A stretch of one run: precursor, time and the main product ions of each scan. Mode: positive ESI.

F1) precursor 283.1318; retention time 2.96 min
strong (>30%): 283.1339
medium (5-30%): 85.0692 101.0602 159.1143 225.1586 247.1346 249.1499 265.1452 266.1536 276.1722

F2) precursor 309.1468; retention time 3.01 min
strong (>30%): 307.1491 309.1485
medium (5-30%): 97.0656 127.1148 139.0483 153.0427 228.1590 265.2017 291.2045 293.2118

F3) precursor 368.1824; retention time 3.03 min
strong (>30%): 218.1317 236.1411
medium (5-30%): 133.1025 191.1460 209.1548 219.1337 237.1412 349.2141 366.2372 368.1852

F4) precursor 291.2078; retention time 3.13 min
strong (>30%): 136.0628 170.1187 178.0897 257.1412 291.2087
medium (5-30%): 99.0449 210.1527 227.1591 237.1536 275.1794

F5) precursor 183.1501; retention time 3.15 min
strong (>30%): 156.1402 183.1508
medium (5-30%): 98.9860 127.0161 157.1415 165.0916 167.1090
weak (<5%): 124.0499 141.1340 155.0719

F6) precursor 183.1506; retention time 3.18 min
strong (>30%): 156.1404 183.1502
medium (5-30%): 93.0725 98.9836 125.0640 155.0501 157.1431 160.0569 165.0916
weak (<5%): 95.0888

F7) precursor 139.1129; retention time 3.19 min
strong (>30%): 139.1127
medium (5-30%): 93.0713 95.0838 96.0844 111.1199 121.0471 121.1010 122.1057
weak (<5%): 97.0670 125.0269

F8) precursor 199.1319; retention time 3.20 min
strong (>30%): 199.1317
medium (5-30%): 121.1037 135.0814 153.0914 154.1229 156.1427 157.0858 163.0740 182.1207 183.1489

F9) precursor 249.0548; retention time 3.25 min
strong (>30%): 249.0559
medium (5-30%): 117.0696 145.0992 161.0651 162.0936 164.1068 175.0781 203.0699 206.1122 230.0671

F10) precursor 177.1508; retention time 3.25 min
strong (>30%): 101.0970 177.1492
medium (5-30%): 91.0567 102.1016 107.0883 117.0911 119.0480 149.0643 158.0170 159.1426

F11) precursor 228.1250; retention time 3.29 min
strong (>30%): 149.0615 211.0989
medium (5-30%): 105.0349 150.0647
weak (<5%): 212.1022

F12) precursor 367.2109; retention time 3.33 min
strong (>30%): 367.2105
medium (5-30%): 99.0451 167.1071 196.1357 251.1251 303.1601 331.1904 349.2042 365.1904 365.2299

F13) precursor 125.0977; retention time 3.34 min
strong (>30%): 125.0976
medium (5-30%): 81.0719 83.0844 90.9238 97.0808 97.1034 99.0810 102.9891 107.0881

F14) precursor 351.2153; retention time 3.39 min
strong (>30%): 351.2154
medium (5-30%): 86.0345 97.1003 111.0803 232.1805 267.0552 317.2121 333.2029 349.1676 349.2001

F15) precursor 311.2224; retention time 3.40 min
strong (>30%): 107.0875 125.0963 127.0759 127.1113 151.0777 167.1446 189.1270 293.1799 293.2114 311.2230

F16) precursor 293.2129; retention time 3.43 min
strong (>30%): 107.0876 109.1042 121.0633 147.1184 153.0926 167.1444 275.2002 276.1981 277.1837 293.2139

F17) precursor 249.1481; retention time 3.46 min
strong (>30%): 249.1480
medium (5-30%): 99.0494 152.8299 158.0692 179.0623 191.0731 206.0623 209.0838 228.1187 242.1572

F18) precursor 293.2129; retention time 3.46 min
strong (>30%): 109.1005 156.0811 165.0960 201.1271 211.1324 249.1861 256.1627 275.1999 277.1826 293.2154

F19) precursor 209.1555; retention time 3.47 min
strong (>30%): 149.0618
medium (5-30%): 105.0348 153.0924 209.1551
weak (<5%): 99.0460 127.0757 133.1026 191.1460

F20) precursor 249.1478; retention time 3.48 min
strong (>30%): 173.0958 230.1225 249.1497
medium (5-30%): 121.0647 162.0553 188.1142 190.0714 191.1252 191.1582 204.1832

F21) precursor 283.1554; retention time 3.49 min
strong (>30%): 111.1181 155.1073 163.1124 165.0934 227.1254 247.1357 253.0858 265.1455 267.1918 283.1557

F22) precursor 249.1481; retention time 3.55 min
strong (>30%): 249.1496
medium (5-30%): 105.0980 137.0606 173.1286 191.0760 193.0817 207.0988 221.1165 231.1376 233.1569

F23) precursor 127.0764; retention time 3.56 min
strong (>30%): 83.0509 99.0820 109.1005 127.0766
medium (5-30%): 81.0818 84.0494 102.9751 108.0510

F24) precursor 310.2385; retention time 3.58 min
strong (>30%): 310.2393
medium (5-30%): 107.0862 123.1222 155.1083 167.1125 276.2048 291.1977 292.2270 293.2101 294.2152

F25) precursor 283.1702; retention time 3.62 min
strong (>30%): 107.0506 283.1716
medium (5-30%): 108.0545 133.0660 147.0825 189.1292 190.1364 263.2148 267.1602 281.2231

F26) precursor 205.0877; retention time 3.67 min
strong (>30%): 131.8368 145.0702 146.0668 149.0957 173.0628 187.1342 190.0635 191.0664 195.0728 205.0848

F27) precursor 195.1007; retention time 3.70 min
strong (>30%): 195.1008
medium (5-30%): 105.0367 123.1162
weak (<5%): 95.0874 135.0907 143.0557 150.0996 163.0369 173.0330 186.0424

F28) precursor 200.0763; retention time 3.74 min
strong (>30%): 91.0561 155.0182 200.0763
medium (5-30%): 106.0426 109.0671 156.0208
weak (<5%): 119.0609 156.1404 157.0166

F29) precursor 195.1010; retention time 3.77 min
strong (>30%): 107.0875 160.1227 195.1010
medium (5-30%): 81.0459 119.0879 133.1029 137.1363 151.1136 176.1034 177.1382

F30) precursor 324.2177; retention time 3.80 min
strong (>30%): 324.2185
medium (5-30%): 99.0445 123.0827 153.0893 208.1332 209.0778 288.1980 289.1782 306.2038 306.2534

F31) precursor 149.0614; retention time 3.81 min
strong (>30%): 149.0614
medium (5-30%): 105.0342
weak (<5%): 77.9408 81.0817 97.8934 111.1202 123.9779 127.1521 130.0760 131.0595

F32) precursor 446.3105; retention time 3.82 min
strong (>30%): 95.0872 160.0981 167.0679 171.1024 184.0765 227.1284 234.0835 259.1166 411.1961 429.2155

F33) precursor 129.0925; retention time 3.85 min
strong (>30%): 129.0926
medium (5-30%): 83.0880 111.0846 112.1178 113.0691 118.0176
weak (<5%): 91.0565 95.0874 113.0987

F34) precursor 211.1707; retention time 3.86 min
strong (>30%): 149.0613
medium (5-30%): 99.0453 105.0352 133.1030 135.1183 150.0641 175.1491 193.1612
weak (<5%): 106.0371 211.1723

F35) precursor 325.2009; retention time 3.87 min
strong (>30%): 145.1006 147.0838 151.1145 155.1097 159.1130 183.1031 289.1830 307.1883 323.2302 325.1971

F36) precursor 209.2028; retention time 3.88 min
strong (>30%): 149.0616 209.2032
medium (5-30%): 105.0352 133.1038 135.1181 175.1517 192.1760 193.1629
weak (<5%): 141.0932 193.1255

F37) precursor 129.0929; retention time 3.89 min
strong (>30%): 129.0937
medium (5-30%): 82.0638 85.9590 95.0487 98.0115 100.0788 126.8743

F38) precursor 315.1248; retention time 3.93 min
strong (>30%): 149.0616
medium (5-30%): 105.0345 150.0656
weak (<5%): 135.1163 155.1085 209.1155 281.1782 299.1896

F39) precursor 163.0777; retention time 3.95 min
strong (>30%): 105.0351 163.0776
medium (5-30%): 106.0391
weak (<5%): 146.0963

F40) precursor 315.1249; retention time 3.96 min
strong (>30%): 149.0612
medium (5-30%): 105.0338 150.0651
weak (<5%): 151.0656 181.1278 191.0341

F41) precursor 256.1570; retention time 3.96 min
strong (>30%): 163.0778
medium (5-30%): 105.0350 164.0804 239.1298
weak (<5%): 90.0975 147.1168 155.0969 169.1203 207.1484 240.1321

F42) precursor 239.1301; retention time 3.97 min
strong (>30%): 105.0353 163.0780
medium (5-30%): 164.0805
weak (<5%): 239.1276

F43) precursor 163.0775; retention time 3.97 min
strong (>30%): 105.0351 163.0785
medium (5-30%): 106.0405
weak (<5%): 77.0432 79.0240 95.1341 100.9678 110.0772 123.0457 146.0938

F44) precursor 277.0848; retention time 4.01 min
strong (>30%): 277.0847
medium (5-30%): 117.0787 150.1299 160.9917 162.1009 175.1497 191.1528 231.1369 233.1337 260.1665

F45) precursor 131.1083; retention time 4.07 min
strong (>30%): 131.1080
medium (5-30%): 75.0479 83.0481 86.0987 87.0443 89.0609 99.9436 101.0636 103.0779 113.0586

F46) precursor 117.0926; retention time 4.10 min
strong (>30%): 92.0151 117.0921
medium (5-30%): 115.0605

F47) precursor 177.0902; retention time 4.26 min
strong (>30%): 88.9519 119.0532 119.9648 133.0170 147.0635 177.0897
medium (5-30%): 101.0595 141.0938 159.0829 159.1130

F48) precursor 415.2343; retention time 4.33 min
strong (>30%): 415.2341
medium (5-30%): 97.1026 125.0981 171.1030 189.1137 227.1292 261.1113 262.1202 379.2454 397.2245

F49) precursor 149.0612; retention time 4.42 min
strong (>30%): 149.0609
medium (5-30%): 105.0353 106.0385
weak (<5%): 93.0725 105.0550 105.9943 107.0880 122.9066 132.0878 144.9545

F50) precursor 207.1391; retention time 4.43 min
strong (>30%): 207.1402
medium (5-30%): 81.0744 97.0651 121.1040 135.0804 137.1032 138.1296 149.0226 165.1009 189.1280

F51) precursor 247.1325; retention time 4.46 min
strong (>30%): 113.1008 121.1026 153.0979 211.1297 229.1135 245.0798 247.1317
medium (5-30%): 149.0688 200.1050 229.1947

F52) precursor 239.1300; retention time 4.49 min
strong (>30%): 163.0775
medium (5-30%): 105.0350 117.0920 164.0800 222.1872 239.1277

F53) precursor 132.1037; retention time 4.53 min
strong (>30%): 86.0979 132.1048
medium (5-30%): 87.0982 113.9610

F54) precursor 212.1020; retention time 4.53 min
strong (>30%): 105.0346 149.0614
medium (5-30%): 150.0641
weak (<5%): 97.0653 123.0475 149.0871 175.1526 194.1595 212.1044

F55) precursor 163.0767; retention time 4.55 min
strong (>30%): 105.0346 163.0777
medium (5-30%): 86.8811 100.0708 105.0561 107.0716 127.1027 133.0675 136.0791 154.9654

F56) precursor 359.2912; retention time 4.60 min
strong (>30%): 115.0876 163.0759 359.2890
medium (5-30%): 105.0351 164.0812 194.0503 247.1678 321.2067 341.2415 341.2832

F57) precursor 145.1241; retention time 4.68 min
strong (>30%): 83.0500 100.0828 104.0795 109.1011 125.0049 125.0983 145.1251
medium (5-30%): 89.0626 104.0450 122.0193

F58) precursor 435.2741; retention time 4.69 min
strong (>30%): 435.2732
medium (5-30%): 109.1034 136.0607 194.1189 227.1275 245.1672 399.2376 417.2712 433.2579 433.2994

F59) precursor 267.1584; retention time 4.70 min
strong (>30%): 135.1173 159.1182 248.1677 249.1475 267.1601
medium (5-30%): 131.1074 143.1082 207.0910 231.1382 251.2617

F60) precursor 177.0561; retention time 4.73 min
strong (>30%): 149.0258 177.0592
medium (5-30%): 106.0394 119.0489 139.1338 141.1269 142.0849 156.0785 166.0858 167.0351

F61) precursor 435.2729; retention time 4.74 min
strong (>30%): 433.2587 435.2769
medium (5-30%): 127.0771 227.0617 227.1288 245.1388 304.1403 333.2137 417.3016 433.3047

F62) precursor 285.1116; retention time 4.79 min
strong (>30%): 119.0906 139.0799 163.1224 211.0313 246.0767 249.1892 265.1099 267.1623 267.1972 273.1154

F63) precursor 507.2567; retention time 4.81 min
strong (>30%): 261.1116
medium (5-30%): 262.1135 269.1384
weak (<5%): 270.1406 505.2916

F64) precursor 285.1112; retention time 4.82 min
strong (>30%): 97.0279 107.0839 113.1134 151.1144 169.1251 171.1241 181.0948 192.1488 238.0925 266.1264

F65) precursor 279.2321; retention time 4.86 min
strong (>30%): 81.0723 95.0876 105.0714 109.0657 121.1027 123.1173 191.0868 195.1336 233.1327 279.2328

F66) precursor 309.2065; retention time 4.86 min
strong (>30%): 159.0779 209.1178 209.1559 227.1668 250.0654 275.1996 289.1777 291.2008 293.2096 309.2019

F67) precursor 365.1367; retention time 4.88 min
strong (>30%): 365.1387
medium (5-30%): 152.0739 167.1071 247.1756 276.2089 346.2061 346.2386 347.2454 347.2751 356.1851

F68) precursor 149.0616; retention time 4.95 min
strong (>30%): 149.0611
medium (5-30%): 105.0353
weak (<5%): 95.0584 96.9986 106.0386 106.8989 130.9685 131.0846 137.0409 138.0247

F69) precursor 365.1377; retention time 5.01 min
strong (>30%): 363.2464 365.1372
medium (5-30%): 123.1183 127.0758 130.1281 141.0868 179.1069 300.1494 327.2596 363.2128

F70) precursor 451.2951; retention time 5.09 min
strong (>30%): 310.2755 311.2788
medium (5-30%): 91.0568 149.0966 153.0417 184.0752 335.1917 449.2533 449.2836 451.2893

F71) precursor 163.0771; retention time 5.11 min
strong (>30%): 105.0360 163.0773
medium (5-30%): 98.1061 98.9664 100.9958 106.0378 118.9569 139.9842 145.1057 147.1458

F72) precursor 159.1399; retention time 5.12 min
strong (>30%): 97.9703 103.0787 117.0889 121.1057 123.0847 135.0425 141.0564 159.1394
medium (5-30%): 94.0341 99.0851

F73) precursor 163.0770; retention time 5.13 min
strong (>30%): 105.0345 163.0782
medium (5-30%): 106.0415 145.0144 149.9608
weak (<5%): 129.8448

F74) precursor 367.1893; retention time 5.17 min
strong (>30%): 180.9913
medium (5-30%): 152.9956 162.9821 198.9992 237.0541 255.0629 293.1180 311.1273 365.1367 367.1892

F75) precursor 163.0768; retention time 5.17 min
strong (>30%): 105.0335 163.0767
medium (5-30%): 104.9900 106.0211 106.0384 139.0167 139.0518
weak (<5%): 106.0538

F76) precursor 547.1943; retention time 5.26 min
strong (>30%): 337.1071
medium (5-30%): 125.0996 233.0789 234.0837 245.1380 335.2237 337.2309 338.1119 529.3356 545.3474

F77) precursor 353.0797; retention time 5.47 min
strong (>30%): 353.0817
medium (5-30%): 97.1160 119.0888 163.1171 165.0881 188.1058 245.1480 296.8041 336.2527 351.0871

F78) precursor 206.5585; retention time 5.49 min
strong (>30%): 105.0351 106.0415 107.0895 160.9921 179.0045 195.0495 197.0123 204.0534
medium (5-30%): 149.1221 162.1008

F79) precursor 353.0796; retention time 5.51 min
strong (>30%): 353.0794
medium (5-30%): 115.0070 159.9388 245.2309 261.2235 331.1971 334.2389 345.2327 351.2157 351.2520

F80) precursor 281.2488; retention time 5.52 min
strong (>30%): 95.0873 105.0333 111.1159 123.1167 133.1026 151.1131 179.1427 263.2400 272.1139 281.2493

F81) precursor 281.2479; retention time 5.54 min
strong (>30%): 97.1016 105.0385 111.1192 115.0773 152.1471 233.0654 246.2351 254.1205 270.7087 272.1366

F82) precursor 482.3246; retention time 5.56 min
strong (>30%): 184.0750
medium (5-30%): 299.2606 311.2592 405.2324 482.3242
weak (<5%): 111.1181 125.0019 388.2803 390.2945 480.3288

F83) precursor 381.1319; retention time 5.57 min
strong (>30%): 381.1322
medium (5-30%): 99.0474 149.0591 180.1306 203.1676 283.1569 291.1875 364.2931 365.2321 379.2477

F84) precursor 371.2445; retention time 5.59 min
strong (>30%): 371.2448
medium (5-30%): 107.0903 125.0963 127.1119 149.0585 171.1025 209.1156 312.1526 337.2406 369.2620

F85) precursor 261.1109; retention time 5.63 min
strong (>30%): 261.1115
medium (5-30%): 245.1716
weak (<5%): 97.1024 114.0669 136.9325 147.1166 158.1017 217.1456 219.1651 243.2162

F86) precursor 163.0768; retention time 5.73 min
strong (>30%): 105.0352 163.0768
medium (5-30%): 81.0404 95.0901 100.9935 106.0189 106.0393 119.0493 119.0802 130.9024

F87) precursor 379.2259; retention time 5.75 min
strong (>30%): 175.0176 249.0887 379.2246
medium (5-30%): 176.0193 193.0272 247.0913 250.0931 305.1547 323.1636 377.2527

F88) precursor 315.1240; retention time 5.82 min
strong (>30%): 149.0610
medium (5-30%): 105.0341 150.0638
weak (<5%): 109.1036 279.2316

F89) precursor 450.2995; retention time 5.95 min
strong (>30%): 278.2836 450.2993
medium (5-30%): 242.2837 279.2888 293.2060 296.2933 313.2705 432.2732 433.2964 448.3080

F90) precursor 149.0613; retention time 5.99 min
strong (>30%): 149.0612
medium (5-30%): 105.0338
weak (<5%): 86.0992 106.0375 107.0861 108.0861 142.0283

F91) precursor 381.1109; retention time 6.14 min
strong (>30%): 381.1109
medium (5-30%): 107.0881 168.1108 207.0937 209.1154 243.1760 265.2167 313.2032 342.0789 379.2713

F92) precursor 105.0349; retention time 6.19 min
strong (>30%): 105.0345
medium (5-30%): 76.9473 82.6628 96.1411
weak (<5%): 98.5396

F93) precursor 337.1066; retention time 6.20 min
strong (>30%): 337.1063
medium (5-30%): 95.0876 131.0825 159.0833 163.0741 171.0050 176.0746 251.2303 256.1378 322.1533

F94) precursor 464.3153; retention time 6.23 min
strong (>30%): 292.3006 464.3145
medium (5-30%): 133.0857 173.0256 283.1764 293.2993 294.3103 311.3142 385.3008 419.1767

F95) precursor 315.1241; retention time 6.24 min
strong (>30%): 149.0615
medium (5-30%): 150.0639
weak (<5%): 105.0354 106.0377 245.2272 263.2371 281.2515 313.2740

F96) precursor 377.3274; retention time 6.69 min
strong (>30%): 89.0606 133.0865 195.1236 377.3274
medium (5-30%): 85.1021 99.1186 113.1340 127.1486 177.1127
weak (<5%): 107.0709

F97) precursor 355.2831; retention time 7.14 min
strong (>30%): 355.2834
medium (5-30%): 117.0672 154.1278 220.1757 283.0466 293.3057 295.1358 335.2971 337.2921 353.2814

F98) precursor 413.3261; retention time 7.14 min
strong (>30%): 413.3268
medium (5-30%): 89.0120 141.0531 155.0992 168.0542 209.2218 239.1106 328.7838 411.3162 411.3594

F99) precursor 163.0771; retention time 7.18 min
strong (>30%): 105.0343 163.0765
weak (<5%): 76.2808

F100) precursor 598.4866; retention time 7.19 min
strong (>30%): 598.4861
medium (5-30%): 127.1482 133.0874 177.1133 221.1410 232.1200 337.1057 437.3426 581.4587 582.4584

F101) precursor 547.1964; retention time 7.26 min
strong (>30%): 337.1061 545.4040
medium (5-30%): 233.0808 338.1108 527.3978 544.4092
weak (<5%): 141.1673 214.1358 391.2775 545.2787

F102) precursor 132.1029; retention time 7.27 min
strong (>30%): 86.0983 111.0186 132.1033
medium (5-30%): 92.0075 113.9629 114.0924 116.9704 126.9661

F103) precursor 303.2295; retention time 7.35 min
strong (>30%): 121.1021 183.0884 209.1149 303.2321
medium (5-30%): 97.0634 137.1389 145.0866 151.1833 182.1133 237.1570

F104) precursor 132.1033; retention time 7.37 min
strong (>30%): 86.0978 111.0199 132.1034
medium (5-30%): 87.1038 100.0114 109.0162 110.0147 113.9664 115.9696 118.9678

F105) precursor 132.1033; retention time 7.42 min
strong (>30%): 86.0976 132.1030
medium (5-30%): 82.1125 87.1056 97.0163 111.0188 113.0629 117.9608 118.9720
weak (<5%): 121.0342

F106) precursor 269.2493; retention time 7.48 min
strong (>30%): 83.0852 115.0734 135.1179 153.1296 167.1494 167.1645 171.1374 233.2277 234.2330 251.2386

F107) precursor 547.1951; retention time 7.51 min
strong (>30%): 337.1052
medium (5-30%): 175.1366 233.0811 337.1558 338.1075 545.3978
weak (<5%): 102.0633 182.0834 217.1655 234.0769

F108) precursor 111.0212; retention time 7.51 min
strong (>30%): 97.0084 98.9623 100.0112
medium (5-30%): 98.8931

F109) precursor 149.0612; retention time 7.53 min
strong (>30%): 149.0610
medium (5-30%): 93.0707 99.1186 105.0347 116.9734 117.9809 141.9855
weak (<5%): 97.9898 106.0354

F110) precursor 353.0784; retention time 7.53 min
strong (>30%): 97.0162 101.0416 113.0945 193.0898 210.0737 301.2927 331.3088 351.1831 351.2179 353.0824

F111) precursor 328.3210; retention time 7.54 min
strong (>30%): 107.0922 132.1039 191.1857 211.1397 252.9943 263.0779 284.2986 292.2726 311.3204 328.3240

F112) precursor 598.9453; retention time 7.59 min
strong (>30%): 117.0922 133.0877 175.1340 179.0678 186.1232 244.1702 283.1518 315.0984 365.1401 579.3350

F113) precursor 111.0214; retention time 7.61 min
strong (>30%): 88.0078 89.0064 96.0086 97.0115 100.0093 100.0292 111.0223
medium (5-30%): 98.9605 100.8540

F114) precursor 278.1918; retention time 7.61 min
strong (>30%): 109.1012 278.1923
medium (5-30%): 141.0894 159.0431 165.0706 179.0944 181.0872 191.0843 219.1241 271.1581

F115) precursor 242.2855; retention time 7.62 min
strong (>30%): 242.2859
medium (5-30%): 97.0672 119.0848 125.0294 137.0940 143.1106 156.0762 165.1319 203.0007 224.1669

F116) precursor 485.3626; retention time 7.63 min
strong (>30%): 93.0715 161.1342 191.1801 235.1711 261.1151 313.2803 425.3433 426.3468 483.3409 485.3695

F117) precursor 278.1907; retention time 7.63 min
strong (>30%): 205.0999 278.1933
medium (5-30%): 91.0549 105.0715 156.0936 157.1036 165.1293 183.1418 191.0101 233.1327

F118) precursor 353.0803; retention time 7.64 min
strong (>30%): 127.1679 295.0984 296.2982 320.6776 331.3037 335.2894 351.1462 351.1792 351.2102 353.0771

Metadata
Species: Homo sapiens
Mass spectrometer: maXis
Preparation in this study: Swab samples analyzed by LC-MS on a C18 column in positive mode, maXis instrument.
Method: C18 column, positive mode, maXis
Material: swab, mouth
Data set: Surferbiome London
